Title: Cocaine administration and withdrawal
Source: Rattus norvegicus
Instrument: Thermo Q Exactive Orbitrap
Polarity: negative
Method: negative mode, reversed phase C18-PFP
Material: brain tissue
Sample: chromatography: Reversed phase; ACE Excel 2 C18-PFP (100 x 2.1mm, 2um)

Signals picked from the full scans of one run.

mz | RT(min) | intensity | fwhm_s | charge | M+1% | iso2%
548.1 | 5.23 | 5.9e3 | 5 | - | - | -
435.3 | 5.24 | 3.3e4 | 2 | 1 | 15 | -
762.5 | 5.24 | 2.9e4 | 4 | - | - | -
568.5 | 5.24 | 2.7e4 | 2 | - | - | -
462.3 | 5.24 | 2.1e4 | 4 | - | - | -
363.3 | 5.24 | 1.8e4 | 4 | - | - | -
475.5 | 5.24 | 1.7e4 | 3 | - | - | -
560.5 | 5.24 | 1.5e4 | 3 | - | - | -
800.5 | 5.24 | 1.3e4 | 3 | - | - | -
829.0 | 5.24 | 1.2e4 | 5 | - | - | -
983.7 | 5.24 | 1.2e4 | 3 | - | - | -
421.3 | 5.24 | 1.2e4 | 2 | - | - | -
944.2 | 5.24 | 1.2e4 | 3 | - | - | -
765.4 | 5.24 | 1.2e4 | 3 | - | - | -
965.8 | 5.24 | 1.2e4 | 2 | - | - | -
981.4 | 5.24 | 1.1e4 | 8 | - | - | -
478.3 | 5.24 | 1.1e4 | 4 | - | - | -
824.7 | 5.24 | 1.1e4 | 5 | - | - | -
612.0 | 5.24 | 1.1e4 | 2 | - | - | -
812.5 | 5.24 | 8.6e3 | 3 | - | - | -
490.2 | 5.24 | 8.2e3 | 3 | - | - | -
641.1 | 5.24 | 7.6e3 | 4 | - | - | -
513.3 | 5.24 | 7.4e3 | 7 | - | - | -
411.3 | 5.24 | 7.2e3 | 6 | - | - | -
695.4 | 5.24 | 5.8e3 | 7 | - | - | -
863.7 | 5.24 | 3.7e4 | 6 | 1 | 77 | -
738.5 | 5.24 | 3.4e4 | 9 | - | - | -
474.6 | 5.24 | 3.3e4 | 2 | - | - | -
962.0 | 5.24 | 2.8e4 | 4 | 1 | 71 | -
448.2 | 5.24 | 2.7e4 | 5 | - | - | -
659.5 | 5.24 | 2.6e4 | 2 | - | - | -
758.6 | 5.24 | 2.6e4 | 2 | - | - | -
328.3 | 5.24 | 2.5e4 | 3 | - | - | -
902.5 | 5.24 | 2.2e4 | 3 | - | - | -
479.2 | 5.24 | 2.1e4 | 3 | - | - | -
669.4 | 5.24 | 2.0e4 | 2 | - | - | -
680.8 | 5.24 | 2.0e4 | 3 | - | - | -
440.0 | 5.24 | 1.9e4 | 3 | - | - | -
928.0 | 5.24 | 1.9e4 | 5 | - | - | -
369.3 | 5.24 | 1.7e4 | 2 | - | - | -
